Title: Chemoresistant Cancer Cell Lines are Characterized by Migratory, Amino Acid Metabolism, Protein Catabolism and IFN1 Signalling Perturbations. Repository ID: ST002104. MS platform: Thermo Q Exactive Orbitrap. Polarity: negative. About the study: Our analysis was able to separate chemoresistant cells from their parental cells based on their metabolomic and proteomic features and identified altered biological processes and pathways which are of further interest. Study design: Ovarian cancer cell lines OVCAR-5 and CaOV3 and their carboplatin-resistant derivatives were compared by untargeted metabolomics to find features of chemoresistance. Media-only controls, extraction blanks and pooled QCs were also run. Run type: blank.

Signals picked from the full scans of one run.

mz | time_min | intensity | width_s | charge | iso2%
255.232 | 15.86 | 7.0e5 | 14 | - | -
130.087 | 15.86 | 6.0e5 | 23 | - | -
91.636 | 15.88 | 8.0e5 | 148 | - | -
353.888 | 15.89 | 9.0e5 | 12 | - | -
675.296 | 15.89 | 8.8e5 | 9 | - | -
362.890 | 15.89 | 8.7e5 | 37 | - | -
150.962 | 15.89 | 7.6e5 | 38 | - | -
946.749 | 15.89 | 7.5e5 | 12 | - | -
241.921 | 15.91 | 8.5e5 | 8 | - | -
547.352 | 15.91 | 7.7e5 | 8 | - | -
808.754 | 15.93 | 8.6e5 | 8 | - | -
862.113 | 15.93 | 8.4e5 | 9 | - | -
440.835 | 15.94 | 4.7e5 | 9 | - | -
380.889 | 15.96 | 8.4e5 | 74 | - | -
112.744 | 15.96 | 6.2e5 | 52 | - | -
400.797 | 15.97 | 8.1e5 | 14 | - | -
718.696 | 15.99 | 7.9e5 | 5 | - | -
650.839 | 15.99 | 7.1e5 | 13 | - | -
269.927 | 15.99 | 6.6e5 | 11 | - | -
683.766 | 15.99 | 6.4e5 | 8 | - | -
785.453 | 16.00 | 5.1e5 | 7 | - | -
834.113 | 16.02 | 8.7e5 | 5 | - | -
100.971 | 16.02 | 5.5e5 | 22 | - | -
1037.151 | 16.03 | 7.7e5 | 9 | 2 | -
353.888 | 16.05 | 8.7e5 | 14 | - | -
145.050 | 16.05 | 8.5e5 | 35 | - | -
823.251 | 16.05 | 7.4e5 | 13 | - | -
454.851 | 16.06 | 8.7e5 | 8 | - | -
268.909 | 16.06 | 8.4e5 | 92 | - | -
103.413 | 16.08 | 8.9e5 | 43 | - | -
278.797 | 16.08 | 6.8e5 | 9 | - | -
320.902 | 16.09 | 8.6e5 | 9 | - | -
442.890 | 16.09 | 7.0e5 | 48 | - | -
496.342 | 16.11 | 7.1e5 | 12 | - | -
924.770 | 16.11 | 6.2e5 | 5 | - | -
770.269 | 16.15 | 7.9e5 | 7 | - | -
871.786 | 16.15 | 7.3e5 | 9 | - | -
296.921 | 16.15 | 7.1e5 | 8 | - | -
750.133 | 16.17 | 8.8e5 | 5 | - | -
440.835 | 16.17 | 6.9e5 | 6 | - | -
